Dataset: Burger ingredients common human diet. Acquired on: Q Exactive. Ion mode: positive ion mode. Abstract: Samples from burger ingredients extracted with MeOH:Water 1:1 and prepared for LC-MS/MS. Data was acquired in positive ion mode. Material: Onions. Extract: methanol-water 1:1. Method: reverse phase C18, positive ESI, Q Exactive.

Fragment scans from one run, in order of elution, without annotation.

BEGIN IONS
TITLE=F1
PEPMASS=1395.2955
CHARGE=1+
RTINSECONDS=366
303.0502 100
304.0536 35
305.0556 8
465.1036 15
466.1072 8
END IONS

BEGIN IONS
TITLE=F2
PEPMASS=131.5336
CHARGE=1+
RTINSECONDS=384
78.9992 3
87.0042 7
88.0044 100
97.0097 41
111.0203 3
113.9638 6
115.9642 28
116.9718 3
END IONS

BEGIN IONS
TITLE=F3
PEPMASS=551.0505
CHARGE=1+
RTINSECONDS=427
153.0184 100
231.0477 15
232.0563 9
259.0427 51
260.0505 41
263.0197 13
288.9993 10
301.0352 13
302.0415 10
305.0114 16
307.0104 10
317.0125 9
395.0588 12
411.0541 17
END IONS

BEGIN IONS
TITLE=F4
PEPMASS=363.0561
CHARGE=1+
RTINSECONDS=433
91.8868 8
99.0264 32
113.0420 67
127.0212 17
129.0366 7
142.9985 90
144.0064 16
145.0139 24
161.0092 100
251.0239 11
273.0446 8
303.0504 80
304.0546 9
359.0084 9
END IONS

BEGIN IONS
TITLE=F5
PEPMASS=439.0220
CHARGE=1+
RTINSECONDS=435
203.0816 3
342.9543 5
344.9695 10
356.9695 3
362.9806 6
374.9803 100
388.9590 20
392.9916 32
397.9961 92
416.0052 11
END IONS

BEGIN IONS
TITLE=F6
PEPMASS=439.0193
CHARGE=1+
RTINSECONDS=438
148.8926 3
237.0014 4
258.1445 4
264.3306 3
344.9709 10
356.9662 7
374.9804 100
388.9597 22
392.9905 31
397.9958 98
412.0435 4
416.0045 14
END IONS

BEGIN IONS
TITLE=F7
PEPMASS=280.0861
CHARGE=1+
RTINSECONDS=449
58.9955 4
61.0112 3
101.0420 5
104.9828 19
111.0263 15
112.0342 19
113.0421 100
129.0370 9
130.0444 4
142.9986 32
144.0065 13
161.0088 24
215.9208 10
235.0283 87
END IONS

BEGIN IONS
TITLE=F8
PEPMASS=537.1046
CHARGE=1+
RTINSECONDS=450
85.0286 4
305.0104 6
333.0069 21
343.0807 17
375.0539 100
375.1021 5
END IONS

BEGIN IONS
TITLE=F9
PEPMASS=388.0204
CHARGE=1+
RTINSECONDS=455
58.0657 8
58.9954 6
69.0703 100
73.0109 5
74.0970 6
101.0422 16
104.9828 10
122.0272 5
129.0370 18
145.0320 26
161.0092 20
162.0585 55
162.9708 6
267.0004 14
END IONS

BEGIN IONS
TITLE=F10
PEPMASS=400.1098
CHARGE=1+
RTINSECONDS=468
74.0968 6
111.0264 100
112.0343 4
128.0292 9
129.0371 6
130.9982 5
142.9983 9
144.0063 6
145.0139 4
174.9706 69
192.9812 31
264.9844 6
282.9947 6
323.0268 11
END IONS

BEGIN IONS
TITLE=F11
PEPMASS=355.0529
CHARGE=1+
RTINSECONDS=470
73.0651 5
99.0264 4
111.0264 100
112.0342 5
128.0292 12
129.0372 3
130.9985 6
142.9987 10
144.0063 7
145.0143 4
158.9935 3
174.9707 40
175.9778 3
192.9811 24
END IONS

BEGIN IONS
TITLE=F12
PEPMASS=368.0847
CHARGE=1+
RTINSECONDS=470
111.0264 100
129.0370 3
144.0064 11
174.9707 50
END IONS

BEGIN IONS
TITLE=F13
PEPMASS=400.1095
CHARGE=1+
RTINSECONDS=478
74.0968 41
111.0264 100
112.0341 6
113.0421 7
128.0294 10
130.9984 5
142.9989 7
144.0062 5
145.0144 5
158.9941 5
174.9707 73
192.9811 39
282.9956 19
323.0272 9
END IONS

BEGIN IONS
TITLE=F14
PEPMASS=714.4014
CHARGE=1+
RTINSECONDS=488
245.0473 19
257.0833 6
266.0591 13
267.0681 100
271.0630 7
284.0704 11
285.0786 25
332.1435 6
348.1381 7
349.1467 33
350.1563 4
366.1517 7
367.1574 32
385.1676 32
END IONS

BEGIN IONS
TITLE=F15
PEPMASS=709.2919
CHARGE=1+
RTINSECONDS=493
111.9956 8
113.0421 19
145.0142 11
153.0346 23
185.0066 41
194.9962 21
201.0379 17
216.9789 66
217.9868 20
289.0363 17
290.0453 9
306.9928 80
353.2304 100
379.0500 74
END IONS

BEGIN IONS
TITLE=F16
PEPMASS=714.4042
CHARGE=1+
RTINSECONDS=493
245.0473 98
266.0611 9
267.0683 100
271.0630 12
275.0579 9
284.0701 11
285.0780 23
332.1424 11
348.1393 11
349.1462 51
366.1516 11
367.1556 52
384.1647 12
385.1680 71
END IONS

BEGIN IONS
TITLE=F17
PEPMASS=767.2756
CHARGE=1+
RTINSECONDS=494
111.9953 5
135.9338 4
153.0348 12
185.0069 18
190.1541 5
216.9787 100
259.0256 28
306.9929 26
329.0533 4
347.0242 42
353.2299 9
405.3586 4
437.0382 51
448.4446 5
END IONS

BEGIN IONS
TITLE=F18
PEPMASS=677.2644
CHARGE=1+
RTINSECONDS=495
91.8869 3
95.0853 3
111.9953 7
185.0067 47
257.0101 21
293.2120 7
347.0239 49
353.2304 100
423.3132 3
619.8472 3
END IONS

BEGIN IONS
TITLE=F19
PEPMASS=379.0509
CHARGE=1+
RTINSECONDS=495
69.0703 42
99.0265 17
111.9951 21
142.9986 63
145.0141 50
153.0346 36
161.0092 100
185.0069 52
201.0384 15
216.9790 91
217.9870 34
251.0240 18
289.0370 18
306.9928 65
END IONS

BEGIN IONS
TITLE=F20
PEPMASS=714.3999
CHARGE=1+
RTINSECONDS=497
244.0405 12
245.0476 100
267.0676 21
332.1447 13
348.1434 11
349.1470 40
352.1337 6
366.1488 11
367.1574 53
385.1666 87
394.9830 6
398.1409 14
399.1477 15
434.3430 7
END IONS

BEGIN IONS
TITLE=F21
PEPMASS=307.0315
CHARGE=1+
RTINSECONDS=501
57.0340 4
69.0703 4
101.0421 4
111.0264 5
112.0343 24
113.0421 100
129.0370 6
130.0446 6
145.0142 13
163.0247 10
194.9968 68
307.0316 11
END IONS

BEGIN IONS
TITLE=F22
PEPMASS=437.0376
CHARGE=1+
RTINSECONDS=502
111.9955 4
153.0344 9
185.0065 14
216.9788 100
259.0262 18
306.9920 12
347.0247 37
348.0317 3
437.0371 5
END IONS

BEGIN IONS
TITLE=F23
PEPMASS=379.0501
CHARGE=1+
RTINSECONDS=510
111.0265 5
111.9953 15
113.0420 5
153.0343 8
185.0066 38
192.9811 8
201.0382 13
216.9790 100
217.9875 8
289.0360 26
290.0435 8
305.2658 4
306.9935 23
379.0503 13
END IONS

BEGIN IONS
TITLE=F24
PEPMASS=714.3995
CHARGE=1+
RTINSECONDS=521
72.9376 8
254.0603 8
257.0838 7
266.0601 32
267.0691 53
271.0620 14
284.0713 35
285.0802 16
332.1433 12
349.1475 8
366.1486 9
367.1574 16
384.1612 23
385.1676 100
END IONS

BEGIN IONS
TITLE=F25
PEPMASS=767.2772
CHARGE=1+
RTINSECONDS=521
95.0072 3
153.0349 5
185.0065 11
216.9788 100
217.9826 6
218.9750 8
259.0261 15
306.9927 8
347.0243 65
348.0283 4
349.0181 8
353.2299 31
437.0391 27
439.0337 7
END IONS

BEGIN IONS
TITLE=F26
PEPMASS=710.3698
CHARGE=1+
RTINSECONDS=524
76.1023 3
227.0374 8
236.0505 13
244.0403 15
245.0474 59
262.0499 9
265.0528 9
282.0551 100
282.0845 8
283.0631 33
301.0731 10
348.1379 6
382.1470 13
383.1527 13
END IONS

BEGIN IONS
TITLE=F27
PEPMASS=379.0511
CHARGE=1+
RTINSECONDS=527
111.0263 5
111.9957 18
128.0292 9
153.0345 13
158.9931 8
185.0067 60
192.9809 25
201.0379 29
216.9790 100
217.9872 12
289.0368 40
290.0439 18
306.9933 33
379.0509 22
END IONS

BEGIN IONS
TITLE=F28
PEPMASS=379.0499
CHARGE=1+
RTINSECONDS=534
111.0261 6
111.9954 17
113.0599 4
153.0347 12
169.0295 6
185.0068 58
192.9813 5
201.0373 28
216.9787 100
217.9862 10
289.0361 44
290.0452 12
306.9934 44
379.0483 20
END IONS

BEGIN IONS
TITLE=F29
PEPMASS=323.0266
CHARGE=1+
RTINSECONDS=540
58.9955 8
69.0703 73
101.0422 13
111.0264 8
112.0342 28
113.0421 65
129.0371 13
130.0450 6
142.9987 11
144.0061 4
145.0143 6
161.0093 8
194.9968 100
323.0262 13
END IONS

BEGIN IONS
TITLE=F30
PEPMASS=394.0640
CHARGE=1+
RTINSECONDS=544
69.0702 10
113.0421 6
142.9984 7
152.0530 49
156.0114 4
157.0196 10
166.0322 7
180.0480 11
181.0557 8
184.0432 5
198.0585 44
199.0663 25
230.0296 5
304.0496 100
END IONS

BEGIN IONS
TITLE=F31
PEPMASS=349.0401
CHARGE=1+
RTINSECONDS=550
67.9354 6
111.9954 36
113.0420 5
169.0297 5
185.0067 100
187.0221 6
188.1947 5
259.0257 31
260.0337 24
313.1539 6
349.0399 30
END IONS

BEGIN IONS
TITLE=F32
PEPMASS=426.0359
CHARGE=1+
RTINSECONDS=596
69.0705 5
113.0424 5
152.0529 20
153.0612 4
156.0109 4
157.0193 14
181.0554 8
184.0429 6
198.0584 57
199.0664 100
212.0204 4
230.0314 7
263.0104 60
336.0216 80
END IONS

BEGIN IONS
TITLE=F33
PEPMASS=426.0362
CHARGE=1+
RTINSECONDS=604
69.0703 4
113.0421 4
152.0529 16
156.0118 4
157.0194 18
166.0325 4
180.0479 5
181.0555 8
184.0434 4
198.0585 47
199.0663 100
230.0310 5
263.0106 58
336.0218 76
END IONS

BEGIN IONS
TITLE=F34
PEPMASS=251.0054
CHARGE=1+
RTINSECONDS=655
104.9829 3
113.0421 100
114.0499 11
145.0142 5
176.9862 19
251.0054 7
END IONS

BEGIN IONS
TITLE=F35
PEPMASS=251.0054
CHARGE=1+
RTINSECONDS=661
104.9829 5
113.0421 100
114.0500 10
133.0649 59
145.0142 6
176.9863 26
251.0054 9
END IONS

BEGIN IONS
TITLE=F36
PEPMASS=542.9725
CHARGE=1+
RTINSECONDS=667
75.0267 28
300.0269 17
305.0125 11
345.0075 20
371.0228 8
372.0305 100
373.0379 23
402.9945 95
END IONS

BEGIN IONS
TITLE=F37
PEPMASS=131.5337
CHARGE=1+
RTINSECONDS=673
78.9991 4
87.0042 5
88.0044 100
97.0097 35
111.0203 13
113.9638 4
115.9642 29
116.9721 4
END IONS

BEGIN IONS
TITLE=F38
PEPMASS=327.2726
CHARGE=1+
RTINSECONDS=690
57.0705 3
69.0705 4
77.0056 28
81.0704 5
83.0861 5
95.0160 100
95.0857 4
97.1016 4
109.1014 4
118.0319 11
327.2718 44
END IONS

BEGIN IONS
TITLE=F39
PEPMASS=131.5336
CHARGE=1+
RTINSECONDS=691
78.9991 6
87.0042 11
88.0044 100
97.0097 40
99.0138 4
111.0203 12
113.9638 8
115.9642 29
116.9722 5
END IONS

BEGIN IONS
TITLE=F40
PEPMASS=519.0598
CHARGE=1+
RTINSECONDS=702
113.0423 22
142.9985 9
145.0139 12
245.0450 14
273.0398 23
286.0491 8
301.0349 87
302.0418 14
341.0642 13
380.0916 10
399.0569 17
413.0689 100
428.0990 7
466.7727 6
END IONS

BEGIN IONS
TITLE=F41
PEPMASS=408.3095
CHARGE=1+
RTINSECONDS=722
81.0188 99
94.0263 32
108.0418 8
136.0734 8
150.0894 13
164.1043 7
178.1202 15
192.1375 9
206.1522 7
221.1747 33
221.9093 6
236.1631 10
250.1781 100
266.1725 36
END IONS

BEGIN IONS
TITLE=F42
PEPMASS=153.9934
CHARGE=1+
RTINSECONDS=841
89.0021 35
90.0008 66
92.0060 12
98.0074 11
99.0061 22
101.0112 100
110.0166 10
112.0180 13
112.9668 8
113.0166 33
117.9595 14
119.9572 19
137.9677 12
142.9732 8
END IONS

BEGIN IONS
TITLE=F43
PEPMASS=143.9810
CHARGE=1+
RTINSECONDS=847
56.9653 12
61.0077 4
61.9283 4
70.0130 36
79.0181 100
80.0161 8
82.0226 3
88.0233 34
89.0213 3
91.0279 14
100.0331 4
102.9544 6
120.9650 29
143.9813 3
END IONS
